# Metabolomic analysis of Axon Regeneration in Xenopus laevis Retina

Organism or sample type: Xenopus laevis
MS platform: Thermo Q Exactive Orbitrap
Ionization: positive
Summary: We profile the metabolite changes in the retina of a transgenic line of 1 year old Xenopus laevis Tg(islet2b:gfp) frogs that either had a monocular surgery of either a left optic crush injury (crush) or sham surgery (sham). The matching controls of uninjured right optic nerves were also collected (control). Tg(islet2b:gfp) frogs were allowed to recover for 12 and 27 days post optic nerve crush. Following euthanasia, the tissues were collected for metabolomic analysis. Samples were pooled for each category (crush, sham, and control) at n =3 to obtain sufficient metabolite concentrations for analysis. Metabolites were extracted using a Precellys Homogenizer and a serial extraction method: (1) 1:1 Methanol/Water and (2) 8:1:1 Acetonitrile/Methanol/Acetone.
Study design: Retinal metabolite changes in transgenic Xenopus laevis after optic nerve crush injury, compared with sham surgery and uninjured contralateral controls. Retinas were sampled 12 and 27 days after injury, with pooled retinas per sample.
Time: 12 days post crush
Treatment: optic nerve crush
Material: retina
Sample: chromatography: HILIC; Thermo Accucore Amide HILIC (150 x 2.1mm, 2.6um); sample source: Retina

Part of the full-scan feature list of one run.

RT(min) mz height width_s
1.91 436.2630 1.6e5 10
1.91 352.3051 1.6e5 7
1.91 276.2683 1.6e5 10
1.91 407.0490 1.6e5 6
1.91 830.5013 1.5e5 8
1.91 545.2446 1.5e5 7
1.93 331.2083 1.7e6 5
1.93 444.3310 1.5e6 10
1.93 268.2113 1.4e6 9
1.93 196.2057 1.1e6 10
1.93 393.2851 9.9e5 5
1.93 111.0919 8.4e5 9
1.93 437.2348 8.4e5 6
1.93 597.3387 6.8e5 5
1.93 285.3272 6.4e5 5
1.93 449.2862 6.3e5 5
1.93 462.2412 5.7e5 9
1.93 483.2474 5.4e5 6
1.93 394.3519 5.0e5 6
1.93 525.2871 4.9e5 5
1.93 581.3647 4.9e5 6
1.93 71.0821 4.5e5 5
1.93 541.2609 4.5e5 5
1.93 752.5139 4.4e5 10
1.93 570.4564 3.9e5 4
1.93 462.2970 3.7e5 6
1.93 585.2870 3.5e5 5
1.93 278.0668 3.5e5 6
1.93 158.1537 3.4e5 6
1.93 380.3363 3.3e5 5
1.93 416.2845 3.2e5 7
1.93 648.3785 3.2e5 5
1.93 283.1745 3.2e5 6
1.93 428.3363 3.0e5 12
1.93 342.2115 3.0e5 6
1.93 465.2602 2.9e5 5
1.93 498.3989 2.8e5 6
1.93 340.3204 2.8e5 10
1.93 708.5100 2.7e5 13
1.93 340.3930 2.6e5 8
1.93 354.2842 2.6e5 7
1.93 589.2707 2.5e5 9
1.93 443.3332 2.4e5 6
1.93 403.1926 2.4e5 6
1.93 389.2500 2.3e5 13
1.93 398.2406 2.3e5 7
1.93 358.2579 2.2e5 10
1.93 280.2995 2.1e5 7
1.93 590.4249 2.1e5 7
1.93 550.3495 2.1e5 10
1.93 439.2211 2.0e5 6
1.93 396.3311 2.0e5 10
1.93 340.2571 1.9e5 5
1.93 371.2394 1.9e5 7
1.93 144.1381 1.9e5 10
1.93 430.2638 1.9e5 9
1.93 289.1405 1.9e5 6
1.93 242.2473 1.8e5 6
1.93 452.3935 1.8e5 5
1.93 91.0539 1.7e5 14
1.93 347.1822 1.6e5 13
1.93 347.1666 1.6e5 10
1.93 421.0472 1.5e5 7
1.93 87.7013 1.3e5 8
1.95 106.0865 1.9e5 10
1.96 284.3416 4.1e5 7
1.96 104.1052 3.7e5 9
1.96 74.0959 2.3e5 10
1.96 86.0954 2.1e5 13
1.96 121.0398 1.7e5 10
1.96 140.0680 1.6e5 13
1.96 297.2976 1.5e5 10
1.96 485.2444 1.3e5 6
1.98 284.4599 1.4e5 5
2.02 123.0792 1.6e6 4
2.02 100.1124 1.5e6 4
2.02 284.3389 1.3e6 4
2.02 608.3839 1.1e6 9
2.02 296.2427 1.0e6 9
2.02 258.2787 9.4e5 9
2.02 203.1752 9.2e5 4
2.02 285.3276 6.8e5 5
2.02 104.1092 6.1e5 4
2.02 82.0531 5.9e5 4
2.02 336.3102 5.9e5 6
2.02 322.1348 5.8e5 10
2.02 250.2009 5.7e5 10
2.02 461.2718 5.6e5 4
2.02 97.0764 5.4e5 4
2.02 115.1231 5.3e5 4
2.02 449.3478 5.0e5 4
2.02 252.1437 4.9e5 8
2.02 350.3258 4.7e5 12
2.02 90.0918 4.7e5 4
2.02 217.0774 4.4e5 13
2.02 104.1055 4.3e5 9
2.02 97.0400 4.0e5 4
2.02 322.2947 3.9e5 9
2.02 652.4101 3.9e5 4
2.02 101.1077 3.8e5 4
